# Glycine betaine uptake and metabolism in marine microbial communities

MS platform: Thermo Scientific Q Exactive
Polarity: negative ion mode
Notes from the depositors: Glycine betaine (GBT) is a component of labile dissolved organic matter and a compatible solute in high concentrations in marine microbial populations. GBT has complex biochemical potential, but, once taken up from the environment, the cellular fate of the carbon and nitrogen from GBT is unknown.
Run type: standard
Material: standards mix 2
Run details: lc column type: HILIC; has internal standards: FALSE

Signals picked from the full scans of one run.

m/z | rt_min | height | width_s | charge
363.0991 | 2.49 | 4.7e5 | 10 | -
123.0440 | 2.49 | 1.3e5 | 4 | -
143.0704 | 2.50 | 2.3e5 | 7 | -
80.9156 | 2.50 | 1.8e5 | 32 | -
78.9176 | 2.50 | 1.3e5 | 37 | -
322.0394 | 2.52 | 5.3e5 | 7 | -
150.0010 | 2.54 | 7.3e5 | 9 | -
60.9825 | 2.54 | 7.1e5 | 3 | -
120.0556 | 2.54 | 6.3e5 | 6 | -
121.0509 | 2.54 | 5.0e5 | 6 | -
157.0511 | 2.54 | 4.2e5 | 6 | -
131.0353 | 2.54 | 4.2e5 | 6 | -
186.0779 | 2.54 | 4.2e5 | 14 | -
130.0401 | 2.54 | 4.1e5 | 6 | -
217.0715 | 2.54 | 1.8e5 | 4 | -
92.0243 | 2.55 | 5.9e5 | 4 | -
134.0350 | 2.55 | 4.1e5 | 6 | -
105.0447 | 2.55 | 3.9e5 | 5 | -
150.0664 | 2.55 | 3.2e5 | 7 | -
74.0235 | 2.55 | 2.0e5 | 25 | -
135.0666 | 2.55 | 1.8e5 | 12 | -
175.0619 | 2.55 | 1.4e5 | 8 | -
61.0043 | 2.57 | 2.4e5 | 16 | -
336.3275 | 2.57 | 1.0e5 | 8 | -
71.0126 | 2.58 | 2.1e5 | 6 | -
122.9665 | 2.58 | 1.4e5 | 16 | -
165.0402 | 2.60 | 1.1e5 | 6 | -
149.0000 | 2.61 | 4.7e5 | 6 | -
173.1176 | 2.61 | 4.6e5 | 6 | -
146.0602 | 2.61 | 1.5e5 | 8 | -
135.0912 | 2.61 | 1.4e5 | 4 | -
104.0164 | 2.63 | 5.6e5 | 6 | -
162.0552 | 2.63 | 1.4e5 | 14 | -
128.0344 | 2.63 | 8.5e4 | 10 | -
152.9965 | 2.64 | 4.6e5 | 5 | -
153.9807 | 2.64 | 2.4e5 | 14 | -
169.0863 | 2.64 | 1.6e5 | 10 | -
237.1244 | 2.66 | 9.4e5 | 6 | -
60.9566 | 2.66 | 2.9e5 | 36 | -
560.8761 | 2.66 | 1.8e5 | 19 | -
154.9936 | 2.66 | 1.5e5 | 4 | -
486.9227 | 2.66 | 1.3e5 | 4 | -
92.0205 | 2.67 | 8.9e5 | 5 | -
68.0130 | 2.67 | 8.3e5 | 5 | -
133.0510 | 2.67 | 7.5e5 | 4 | -
60.8696 | 2.67 | 6.8e5 | 13 | -
93.0002 | 2.67 | 6.8e5 | 5 | -
82.0286 | 2.67 | 6.6e5 | 5 | -
513.3296 | 2.67 | 6.4e5 | 4 | -
136.0506 | 2.67 | 6.2e5 | 5 | -
81.0446 | 2.67 | 5.9e5 | 5 | -
110.0348 | 2.67 | 5.8e5 | 5 | -
150.0664 | 2.67 | 5.5e5 | 5 | -
163.0617 | 2.67 | 5.3e5 | 5 | -
157.0509 | 2.67 | 4.9e5 | 5 | -
186.0780 | 2.67 | 4.8e5 | 5 | -
159.0666 | 2.67 | 4.7e5 | 5 | -
108.0192 | 2.67 | 4.6e5 | 4 | -
111.0553 | 2.67 | 4.2e5 | 6 | -
122.0349 | 2.67 | 4.1e5 | 5 | -
177.0775 | 2.67 | 4.0e5 | 5 | -
124.0505 | 2.67 | 3.8e5 | 5 | -
175.0618 | 2.67 | 3.5e5 | 3 | -
162.0665 | 2.67 | 3.4e5 | 5 | -
96.0556 | 2.67 | 3.0e5 | 5 | -
97.0396 | 2.67 | 3.0e5 | 6 | -
157.0862 | 2.67 | 2.9e5 | 5 | -
227.9273 | 2.67 | 2.8e5 | 14 | -
114.0185 | 2.67 | 2.4e5 | 6 | -
146.0238 | 2.67 | 2.2e5 | 28 | -
198.0780 | 2.67 | 2.1e5 | 13 | -
61.0367 | 2.67 | 1.7e5 | 12 | -
96.0080 | 2.67 | 1.4e5 | 12 | -
151.0392 | 2.67 | 1.3e5 | 7 | -
111.0189 | 2.67 | 1.3e5 | 18 | -
171.0658 | 2.69 | 9.8e5 | 4 | -
159.1019 | 2.69 | 9.2e5 | 4 | -
286.0218 | 2.69 | 8.1e5 | 4 | -
124.0105 | 2.69 | 7.5e5 | 3 | -
120.0557 | 2.69 | 6.6e5 | 5 | -
129.0548 | 2.69 | 6.5e5 | 5 | -
83.0127 | 2.69 | 6.3e5 | 5 | -
115.0390 | 2.69 | 5.9e5 | 4 | -
76.9868 | 2.69 | 5.8e5 | 3 | -
148.0507 | 2.69 | 5.7e5 | 5 | -
269.0137 | 2.69 | 5.6e5 | 5 | -
134.0350 | 2.69 | 5.2e5 | 5 | -
130.0400 | 2.69 | 4.9e5 | 5 | -
243.1601 | 2.69 | 4.7e5 | 3 | -
202.0506 | 2.69 | 4.1e5 | 4 | -
118.0400 | 2.69 | 4.0e5 | 5 | -
95.0240 | 2.69 | 3.8e5 | 5 | -
99.0188 | 2.69 | 3.7e5 | 4 | -
138.0663 | 2.69 | 3.3e5 | 5 | -
107.0240 | 2.69 | 3.1e5 | 5 | -
188.0347 | 2.69 | 3.0e5 | 6 | -
173.0823 | 2.69 | 2.9e5 | 5 | -
338.0919 | 2.69 | 2.6e5 | 5 | -
93.0083 | 2.69 | 2.4e5 | 4 | -
241.0727 | 2.69 | 2.1e5 | 4 | -
187.0972 | 2.69 | 1.7e5 | 6 | -
187.0611 | 2.69 | 1.5e5 | 13 | -
100.0029 | 2.69 | 1.4e5 | 12 | -
87.0075 | 2.69 | 9.6e4 | 9 | -
186.1131 | 2.70 | 3.2e5 | 4 | -
61.0173 | 2.72 | 9.5e5 | 5 | -
205.0715 | 2.72 | 1.2e5 | 22 | -
165.0186 | 2.73 | 3.7e5 | 22 | -
333.1194 | 2.73 | 1.5e5 | 4 | -
229.1445 | 2.75 | 1.6e5 | 4 | -
74.9926 | 2.78 | 1.2e5 | 7 | -
239.1402 | 2.78 | 1.0e5 | 15 | -
188.0924 | 2.79 | 1.5e5 | 6 | -
99.9247 | 2.81 | 1.3e5 | 26 | -
90.9702 | 2.81 | 9.5e4 | 7 | -
117.9276 | 2.82 | 3.3e5 | 36 | -
118.0400 | 2.84 | 4.1e5 | 5 | -
226.1060 | 2.84 | 2.2e5 | 21 | -
123.9010 | 2.84 | 1.8e5 | 23 | -
133.9907 | 2.84 | 1.8e5 | 23 | -
163.0038 | 2.84 | 1.7e5 | 13 | -
144.0559 | 2.84 | 1.2e5 | 9 | -
187.0611 | 2.84 | 9.6e4 | 7 | -
140.9675 | 2.85 | 5.3e5 | 11 | -
267.1201 | 2.85 | 2.5e5 | 28 | -
240.1009 | 2.85 | 2.1e5 | 24 | -
311.1691 | 2.85 | 1.2e5 | 5 | -
138.0187 | 2.87 | 2.1e5 | 22 | -
185.0450 | 2.87 | 1.7e5 | 20 | -
93.0178 | 2.87 | 1.0e5 | 6 | -
328.1439 | 2.88 | 5.4e5 | 14 | -
111.0553 | 2.88 | 1.9e5 | 5 | -
72.0079 | 2.88 | 1.3e5 | 10 | -
325.1844 | 2.88 | 1.0e5 | 8 | -
61.0270 | 2.90 | 3.1e5 | 6 | -
61.0430 | 2.90 | 1.2e5 | 6 | -
111.0190 | 2.90 | 1.0e5 | 6 | -
112.9845 | 2.91 | 1.5e5 | 23 | -
227.9239 | 2.93 | 2.2e5 | 26 | -
61.0368 | 2.93 | 1.5e5 | 10 | -
114.9352 | 2.94 | 7.0e5 | 71 | -
339.9044 | 2.94 | 4.9e5 | 26 | -
90.9702 | 2.96 | 1.1e5 | 6 | -
60.9786 | 2.97 | 2.5e5 | 46 | -
63.9995 | 2.97 | 1.5e5 | 16 | -
100.0110 | 2.97 | 1.2e5 | 7 | -
61.0267 | 2.99 | 2.8e5 | 19 | -
136.9904 | 2.99 | 1.9e5 | 19 | -
122.9665 | 2.99 | 7.6e4 | 10 | -
140.9676 | 3.00 | 6.5e5 | 11 | -
194.9054 | 3.00 | 3.5e5 | 58 | -
87.0188 | 3.00 | 1.0e5 | 12 | -
89.0233 | 3.02 | 1.4e5 | 9 | -
87.0076 | 3.02 | 1.1e5 | 11 | -
100.0029 | 3.02 | 8.0e4 | 9 | -
128.0343 | 3.05 | 9.2e4 | 12 | -
132.0557 | 3.07 | 8.5e5 | 7 | -
135.0496 | 3.07 | 6.0e5 | 33 | -
120.0557 | 3.07 | 5.9e5 | 6 | -
133.0510 | 3.07 | 4.0e5 | 8 | -
118.0400 | 3.07 | 3.9e5 | 7 | -
171.0668 | 3.07 | 3.8e5 | 12 | -
157.0509 | 3.07 | 3.6e5 | 4 | -
159.0665 | 3.07 | 3.0e5 | 9 | -
135.0667 | 3.07 | 1.6e5 | 10 | -
102.0549 | 3.07 | 1.4e5 | 35 | -
188.0930 | 3.07 | 1.3e5 | 7 | -
227.2016 | 3.08 | 1.4e5 | 29 | -
146.0715 | 3.11 | 1.7e5 | 7 | -
91.0290 | 3.13 | 8.3e5 | 4 | -
82.0399 | 3.13 | 7.3e5 | 5 | -
65.0134 | 3.13 | 4.7e5 | 6 | -
145.0510 | 3.13 | 4.6e5 | 4 | -
111.0553 | 3.13 | 3.4e5 | 5 | -
163.0617 | 3.13 | 2.5e5 | 12 | -
97.0396 | 3.13 | 1.6e5 | 5 | -
68.0130 | 3.14 | 3.1e5 | 15 | -
95.0240 | 3.14 | 2.0e5 | 5 | -
110.0349 | 3.14 | 2.0e5 | 8 | -
122.0349 | 3.14 | 2.0e5 | 5 | -
380.0650 | 3.14 | 1.9e5 | 36 | -
107.0241 | 3.14 | 1.6e5 | 6 | -
239.1067 | 3.14 | 9.1e4 | 20 | -
593.1726 | 3.17 | 2.1e5 | 31 | -
96.9763 | 3.19 | 1.4e5 | 46 | -
135.0433 | 3.20 | 2.3e5 | 17 | -
296.0825 | 3.22 | 9.7e5 | 32 | 1
359.0784 | 3.22 | 1.9e5 | 22 | -
80.0106 | 3.22 | 1.7e5 | 25 | -
162.9592 | 3.22 | 1.5e5 | 15 | -
141.0005 | 3.23 | 1.5e5 | 23 | -
82.9529 | 3.25 | 3.7e5 | 23 | -
239.1402 | 3.25 | 1.1e5 | 23 | -
110.9747 | 3.27 | 5.2e5 | 22 | -
121.0397 | 3.27 | 2.2e5 | 16 | -
336.3276 | 3.27 | 1.8e5 | 20 | -
171.1020 | 3.27 | 1.1e5 | 15 | -
60.9742 | 3.28 | 1.9e5 | 28 | -
358.0574 | 3.28 | 1.0e5 | 6 | -
99.9247 | 3.30 | 1.3e5 | 9 | -
118.9258 | 3.30 | 1.1e5 | 8 | -
61.0086 | 3.31 | 1.8e5 | 21 | -
60.9799 | 3.34 | 4.0e5 | 25 | -
318.0646 | 3.34 | 1.6e5 | 31 | -
84.9500 | 3.34 | 1.6e5 | 15 | -
102.0549 | 3.34 | 1.4e5 | 5 | -
205.0717 | 3.34 | 1.1e5 | 7 | -
112.9846 | 3.36 | 1.4e5 | 35 | -
82.0399 | 3.37 | 9.5e5 | 4 | -
132.0558 | 3.37 | 9.3e5 | 4 | -
91.0290 | 3.37 | 8.2e5 | 4 | -
65.0134 | 3.37 | 5.8e5 | 4 | -
121.0508 | 3.37 | 4.5e5 | 6 | -
124.0506 | 3.37 | 3.4e5 | 5 | -
122.0349 | 3.37 | 2.8e5 | 8 | -
114.0185 | 3.37 | 2.1e5 | 23 | -
162.0665 | 3.37 | 1.9e5 | 11 | -
97.0396 | 3.37 | 1.7e5 | 7 | -
74.0235 | 3.37 | 1.6e5 | 8 | -
111.0189 | 3.37 | 1.1e5 | 8 | -
227.9206 | 3.39 | 2.0e5 | 18 | -
72.0079 | 3.39 | 1.5e5 | 50 | -
108.0206 | 3.40 | 8.6e5 | 13 | -
60.8696 | 3.40 | 6.8e5 | 21 | -
61.0272 | 3.40 | 2.9e5 | 9 | -
110.0318 | 3.40 | 8.0e4 | 5 | -
128.0091 | 3.40 | 7.8e4 | 5 | -
89.0232 | 3.45 | 1.5e5 | 16 | -
213.0730 | 3.48 | 1.7e5 | 12 | -
325.1847 | 3.48 | 1.1e5 | 13 | -
60.8695 | 3.51 | 5.7e5 | 7 | -
120.0556 | 3.51 | 4.8e5 | 10 | -
133.0510 | 3.51 | 3.7e5 | 12 | -
61.0358 | 3.51 | 2.6e5 | 27 | -
152.0107 | 3.52 | 7.6e5 | 30 | -
145.0510 | 3.54 | 8.5e5 | 6 | -
92.0242 | 3.54 | 8.0e5 | 4 | -
82.0286 | 3.54 | 7.2e5 | 4 | -
68.0130 | 3.54 | 6.5e5 | 6 | -
130.0401 | 3.54 | 5.4e5 | 5 | -
81.0446 | 3.54 | 5.4e5 | 4 | -
136.0507 | 3.54 | 5.4e5 | 5 | -
163.0617 | 3.54 | 5.2e5 | 5 | -
148.0507 | 3.54 | 4.7e5 | 6 | -
134.0351 | 3.54 | 4.7e5 | 7 | -
121.0510 | 3.54 | 4.6e5 | 12 | -
105.0447 | 3.54 | 4.4e5 | 13 | -
111.0553 | 3.54 | 4.2e5 | 6 | -
123.0553 | 3.54 | 4.1e5 | 9 | -
118.0400 | 3.54 | 4.0e5 | 7 | -
138.0663 | 3.54 | 4.0e5 | 5 | -
157.0507 | 3.54 | 3.8e5 | 9 | -
159.0669 | 3.54 | 3.3e5 | 9 | -
95.0239 | 3.54 | 2.9e5 | 17 | -
107.0240 | 3.54 | 2.6e5 | 7 | -
96.0556 | 3.54 | 2.5e5 | 5 | -
173.0824 | 3.54 | 2.4e5 | 12 | -
198.0782 | 3.54 | 2.3e5 | 8 | -
144.0558 | 3.54 | 2.2e5 | 6 | -
189.0770 | 3.54 | 2.1e5 | 22 | -
172.0621 | 3.54 | 2.0e5 | 10 | -
175.0620 | 3.54 | 1.8e5 | 6 | -
146.0716 | 3.54 | 1.7e5 | 9 | -
162.0778 | 3.54 | 1.7e5 | 7 | -
111.0189 | 3.54 | 1.5e5 | 11 | -
187.0614 | 3.54 | 1.4e5 | 15 | -
141.0004 | 3.54 | 1.2e5 | 14 | -
102.0549 | 3.54 | 1.2e5 | 10 | -
249.9702 | 3.55 | 4.6e5 | 91 | -
154.0866 | 3.55 | 1.5e5 | 35 | -
185.0451 | 3.55 | 1.4e5 | 33 | -
336.3273 | 3.55 | 1.1e5 | 12 | -
128.0343 | 3.55 | 8.9e4 | 8 | -
60.9841 | 3.57 | 9.5e5 | 6 | -
94.0286 | 3.57 | 9.4e4 | 7 | -
406.0864 | 3.58 | 1.9e5 | 12 | -
151.0028 | 3.58 | 8.7e4 | 4 | -
113.0597 | 3.60 | 1.7e5 | 38 | -
281.2489 | 3.60 | 1.2e5 | 10 | -
78.9177 | 3.61 | 3.3e5 | 44 | -
60.9564 | 3.61 | 1.3e5 | 12 | -
240.9823 | 3.63 | 3.8e5 | 18 | -
61.0096 | 3.63 | 1.9e5 | 7 | -
100.0393 | 3.63 | 1.2e5 | 33 | -
208.9215 | 3.64 | 1.3e5 | 10 | -
110.9912 | 3.67 | 6.6e5 | 28 | -
60.8696 | 3.67 | 6.4e5 | 8 | -
110.9997 | 3.67 | 8.9e4 | 14 | -
79.9561 | 3.69 | 7.6e5 | 32 | -
87.0076 | 3.70 | 1.7e5 | 54 | -
114.0186 | 3.70 | 1.4e5 | 5 | -
80.9156 | 3.72 | 3.4e5 | 73 | -
109.9948 | 3.72 | 1.5e5 | 23 | -
121.0509 | 3.73 | 9.1e5 | 5 | -
68.0130 | 3.73 | 8.0e5 | 5 | -
120.0556 | 3.73 | 7.8e5 | 4 | -
136.0506 | 3.73 | 6.9e5 | 8 | -
130.0401 | 3.73 | 6.4e5 | 5 | -
148.0507 | 3.73 | 6.1e5 | 5 | -
123.0553 | 3.73 | 5.7e5 | 6 | -
163.0617 | 3.73 | 5.4e5 | 6 | -
81.0446 | 3.73 | 5.4e5 | 5 | -
118.0400 | 3.73 | 5.3e5 | 7 | -
157.0510 | 3.73 | 5.3e5 | 5 | -
150.0664 | 3.73 | 4.7e5 | 6 | -
171.0669 | 3.73 | 4.5e5 | 6 | -
138.0663 | 3.73 | 4.0e5 | 4 | -
111.0553 | 3.73 | 3.9e5 | 5 | -
99.0188 | 3.73 | 3.1e5 | 5 | -
141.0005 | 3.73 | 1.4e5 | 7 | -
116.0494 | 3.73 | 1.2e5 | 7 | -
108.0206 | 3.77 | 3.4e5 | 8 | -
480.9276 | 3.77 | 3.1e5 | 9 | -
445.6421 | 3.78 | 2.8e5 | 24 | -
109.9987 | 3.78 | 2.5e5 | 31 | -
102.0549 | 3.80 | 1.4e5 | 20 | -
312.8708 | 3.81 | 5.1e5 | 13 | -
444.6434 | 3.81 | 5.1e5 | 14 | -
227.9161 | 3.83 | 2.2e5 | 15 | -
448.6392 | 3.84 | 2.6e5 | 12 | -
498.8363 | 3.86 | 7.2e5 | 13 | -
438.8078 | 3.86 | 4.1e5 | 20 | -
446.6405 | 3.86 | 3.5e5 | 14 | -
227.8303 | 3.86 | 2.2e5 | 16 | -
337.7403 | 3.86 | 2.0e5 | 12 | -
315.8703 | 3.86 | 1.8e5 | 7 | -
311.1689 | 3.86 | 1.7e5 | 28 | -
239.1067 | 3.86 | 7.9e4 | 4 | -
61.0171 | 3.87 | 8.4e5 | 12 | -
82.0399 | 3.87 | 7.9e5 | 4 | -
145.0510 | 3.87 | 7.8e5 | 6 | -
91.0290 | 3.87 | 7.5e5 | 4 | -
92.0242 | 3.87 | 5.2e5 | 4 | -
380.7145 | 3.87 | 3.7e5 | 9 | -
134.0350 | 3.87 | 3.4e5 | 4 | -
80.0105 | 3.87 | 1.7e5 | 28 | -
121.0398 | 3.87 | 1.6e5 | 24 | -
325.1846 | 3.87 | 1.4e5 | 14 | -
61.1145 | 3.90 | 8.6e5 | 9 | -
215.8374 | 3.90 | 4.3e5 | 24 | -
138.0187 | 3.90 | 1.6e5 | 45 | -
281.2487 | 3.90 | 1.4e5 | 23 | -
224.8357 | 3.90 | 1.3e5 | 15 | -
336.3277 | 3.90 | 1.2e5 | 30 | -
403.8878 | 3.91 | 1.3e5 | 5 | -
193.9736 | 3.93 | 1.6e5 | 13 | -
133.0384 | 3.94 | 2.4e5 | 19 | -
227.9130 | 3.94 | 2.1e5 | 5 | -
440.8060 | 3.94 | 1.6e5 | 24 | -
258.0669 | 3.96 | 1.9e5 | 18 | -
318.7376 | 3.97 | 8.9e5 | 29 | -
443.6441 | 3.97 | 6.0e5 | 27 | -
83.0127 | 3.97 | 8.8e4 | 7 | -
211.8824 | 3.99 | 1.3e5 | 16 | -
105.0447 | 4.00 | 4.2e5 | 4 | -
114.9351 | 4.02 | 6.2e5 | 5 | -
130.0401 | 4.02 | 5.9e5 | 5 | -
133.0510 | 4.02 | 5.0e5 | 9 | -
131.0353 | 4.02 | 4.7e5 | 6 | -
171.0668 | 4.02 | 4.7e5 | 8 | -
118.0400 | 4.02 | 3.8e5 | 8 | -
157.0512 | 4.02 | 3.7e5 | 6 | -
186.0780 | 4.02 | 3.5e5 | 8 | -
198.0781 | 4.02 | 2.9e5 | 8 | -
147.0668 | 4.02 | 2.8e5 | 15 | -
144.0559 | 4.02 | 2.5e5 | 11 | -
146.0715 | 4.02 | 2.4e5 | 12 | -
63.9913 | 4.02 | 2.2e5 | 14 | -
175.0619 | 4.02 | 2.1e5 | 13 | -
162.0666 | 4.02 | 1.9e5 | 14 | -
225.0892 | 4.02 | 1.3e5 | 9 | -
116.0495 | 4.02 | 1.2e5 | 7 | -
294.1794 | 4.02 | 1.1e5 | 13 | -
211.0582 | 4.04 | 8.0e5 | 14 | -
149.0591 | 4.04 | 2.1e5 | 17 | -
190.0504 | 4.04 | 1.4e5 | 23 | -
247.9883 | 4.04 | 1.4e5 | 14 | -
209.9487 | 4.05 | 4.6e5 | 16 | -
145.0511 | 4.06 | 8.0e5 | 5 | -
68.0130 | 4.06 | 7.0e5 | 5 | -
121.0509 | 4.06 | 6.2e5 | 6 | -
82.0286 | 4.06 | 5.8e5 | 5 | -
136.0506 | 4.06 | 5.5e5 | 8 | -
111.0553 | 4.06 | 4.9e5 | 6 | -
123.0554 | 4.06 | 4.3e5 | 5 | -
122.0349 | 4.06 | 4.2e5 | 7 | -
134.0350 | 4.06 | 4.2e5 | 10 | -
159.0668 | 4.06 | 3.8e5 | 9 | -
148.0508 | 4.06 | 3.6e5 | 10 | -
61.0038 | 4.06 | 3.6e5 | 8 | -
124.0506 | 4.06 | 3.3e5 | 14 | -
150.0664 | 4.06 | 3.3e5 | 15 | -
114.0185 | 4.06 | 3.1e5 | 6 | -
99.0189 | 4.06 | 3.0e5 | 17 | -
177.0775 | 4.06 | 2.4e5 | 6 | -
100.0393 | 4.06 | 1.1e5 | 26 | -
114.9351 | 4.08 | 5.8e5 | 7 | -
60.9840 | 4.10 | 8.8e5 | 5 | -
102.0549 | 4.10 | 1.4e5 | 11 | -
217.8355 | 4.10 | 1.3e5 | 10 | -
